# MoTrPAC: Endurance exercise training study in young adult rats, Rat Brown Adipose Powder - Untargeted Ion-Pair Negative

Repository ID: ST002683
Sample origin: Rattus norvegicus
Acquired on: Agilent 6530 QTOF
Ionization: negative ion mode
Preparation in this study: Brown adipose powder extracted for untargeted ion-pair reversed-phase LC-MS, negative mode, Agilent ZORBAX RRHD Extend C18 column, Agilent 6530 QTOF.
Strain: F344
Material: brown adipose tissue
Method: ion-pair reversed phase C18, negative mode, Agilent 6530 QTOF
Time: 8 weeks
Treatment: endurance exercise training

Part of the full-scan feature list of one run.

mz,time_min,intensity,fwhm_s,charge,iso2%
116.929,0.95,1.4e4,25,-,-
283.026,1.02,3.0e4,3,-,-
141.021,1.10,3.2e5,8,1,1
582.997,1.10,2.2e5,5,1,17
680.977,1.10,2.2e5,5,1,25
598.971,1.10,2.1e5,5,1,26
500.991,1.10,1.8e5,5,1,17
762.982,1.10,1.7e5,5,1,29
778.956,1.10,1.7e5,5,1,36
403.012,1.10,1.7e5,5,1,10
418.986,1.10,1.7e5,5,1,17
696.951,1.10,1.7e5,5,1,33
665.002,1.10,1.7e5,5,1,19
860.962,1.10,1.4e5,8,1,35
321.006,1.10,1.3e5,5,1,9
516.966,1.10,1.3e5,5,1,24
614.946,1.10,1.3e5,5,1,31
844.987,1.10,1.1e5,8,1,29
794.931,1.10,1.1e5,5,1,42
958.941,1.10,1.0e5,5,1,40
876.936,1.10,1.0e5,5,1,44
942.967,1.10,1.0e5,8,1,37
1040.947,1.10,8.0e4,5,1,42
712.925,1.10,8.0e4,5,1,39
434.961,1.10,7.5e4,5,1,21
223.027,1.10,7.4e4,5,1,-
926.992,1.10,7.0e4,5,1,29
1024.972,1.10,6.9e4,5,1,35
336.981,1.10,6.6e4,5,1,17
974.916,1.10,6.5e4,5,1,53
1056.921,1.10,6.1e4,5,1,54
892.910,1.10,5.9e4,5,1,45
1122.952,1.10,5.4e4,5,1,44
1138.926,1.10,4.9e4,5,1,57
532.940,1.10,4.7e4,5,1,34
810.905,1.10,4.2e4,5,1,48
1106.977,1.10,4.1e4,5,1,39
239.001,1.10,3.6e4,5,1,12
630.920,1.10,3.6e4,5,1,43
1154.901,1.10,3.6e4,5,-,-
990.890,1.10,3.0e4,5,1,57
1188.981,1.10,2.2e4,5,1,43
1156.904,1.10,2.1e4,5,1,24
728.900,1.10,2.0e4,5,1,48
1170.876,1.10,1.7e4,5,-,-
450.935,1.10,1.4e4,5,-,-
1088.871,1.10,1.4e4,5,-,-
1173.004,1.10,1.3e4,5,-,-
352.955,1.10,1.3e4,5,-,-
1010.000,1.10,1.2e4,5,-,-
59.016,1.12,4.6e4,12,-,-
156.996,1.12,4.6e4,5,-,-
1072.896,1.12,3.4e4,5,1,56
749.007,1.12,2.1e4,5,-,-
908.885,1.12,1.9e4,5,1,53
1010.997,1.12,1.3e4,5,1,-
487.017,1.12,1.3e4,8,-,-
156.992,1.18,3.1e4,4,-,-
220.119,1.20,7.3e4,3,-,-
179.056,1.22,2.8e4,5,1,-
104.036,1.22,1.8e4,3,-,-
239.077,1.22,1.2e4,4,-,-
131.046,1.22,1.2e4,4,-,-
410.127,1.23,7.7e4,4,1,10
145.062,1.23,6.9e4,4,1,-
316.117,1.23,5.9e4,4,-,-
214.049,1.23,4.0e4,4,-,-
667.229,1.23,3.4e4,3,-,-
285.112,1.23,2.6e4,4,-,-
242.080,1.23,2.5e4,5,1,-
402.165,1.23,2.5e4,3,-,-
500.168,1.23,1.9e4,3,-,-
924.332,1.23,1.6e4,3,-,-
471.151,1.23,1.3e4,3,-,-
573.221,1.23,1.2e4,3,-,-
381.110,1.25,1.9e5,5,1,6
660.156,1.25,3.7e4,3,1,-
763.226,1.25,3.0e4,4,-,-
792.244,1.25,2.9e4,4,-,-
638.212,1.25,2.5e4,4,-,-
785.172,1.25,2.4e4,3,1,22
917.258,1.25,2.4e4,3,1,32
1042.274,1.25,2.1e4,3,-,-
910.187,1.25,2.0e4,3,1,33
1035.200,1.25,1.5e4,3,1,41
1167.288,1.25,1.5e4,3,-,-
721.179,1.25,1.3e4,4,-,-
874.095,1.27,1.1e5,4,1,33
749.081,1.27,1.1e5,5,1,30
631.139,1.27,9.2e4,5,-,-
756.154,1.27,8.6e4,4,-,-
624.066,1.27,7.9e4,5,1,27
999.110,1.27,7.0e4,4,-,-
881.167,1.27,6.9e4,5,-,-
1131.197,1.27,6.4e4,4,1,43
1006.182,1.27,6.3e4,4,1,31
1124.124,1.27,5.2e4,4,-,-
506.124,1.27,4.5e4,6,-,-
1001.107,1.27,3.1e4,4,-,-
839.121,1.27,2.4e4,4,-,-
